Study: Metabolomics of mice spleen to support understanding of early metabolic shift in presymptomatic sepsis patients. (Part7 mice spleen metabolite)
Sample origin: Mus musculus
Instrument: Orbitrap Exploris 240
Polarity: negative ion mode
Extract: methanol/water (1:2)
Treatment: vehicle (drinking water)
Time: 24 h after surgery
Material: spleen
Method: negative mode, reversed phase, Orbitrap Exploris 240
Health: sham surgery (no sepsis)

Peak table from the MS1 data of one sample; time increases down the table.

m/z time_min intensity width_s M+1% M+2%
188.949 2.09 2.3e5 4 - -
144.959 2.09 1.8e5 4 - -
203.014 2.09 1.6e5 4 - -
229.972 2.09 1.5e5 4 - -
180.917 2.09 1.4e5 5 - -
221.012 2.09 1.4e5 3 - -
332.900 2.09 1.3e5 4 - -
87.009 2.09 1.1e5 4 - -
214.897 2.09 1.1e5 5 - -
201.038 2.09 1.0e5 3 - -
376.926 2.09 9.9e4 3 - -
227.973 2.09 9.7e4 3 - -
377.898 2.09 8.7e4 5 - -
242.979 2.09 8.7e4 3 - -
234.976 2.09 8.6e4 3 - -
115.021 2.09 7.8e4 6 - -
306.936 2.09 7.4e4 4 - -
375.918 2.09 7.2e4 4 - -
216.894 2.09 6.8e4 5 - -
304.935 2.09 5.5e4 3 - -
227.937 2.11 3.5e5 3 - -
229.952 2.11 3.1e5 3 12 10
187.978 2.11 2.3e5 4 - -
173.962 2.11 2.1e5 3 - -
183.947 2.11 1.5e5 3 - -
185.963 2.11 1.3e5 4 - -
244.968 2.11 1.1e5 3 - -
331.024 2.11 9.8e4 3 - -
155.952 2.11 9.6e4 3 - -
420.916 2.11 9.5e4 5 - -
464.943 2.11 8.6e4 4 - -
71.014 2.11 7.4e4 3 - -
240.984 2.11 6.8e4 3 - -
300.937 2.11 6.4e4 3 - -
225.957 2.11 6.2e4 3 - -
171.947 2.12 3.8e5 7 - -
346.880 2.12 2.5e5 6 11 -
374.042 2.12 1.0e5 3 - -
535.830 2.12 6.8e4 4 24 -
267.944 2.12 6.5e4 5 - -
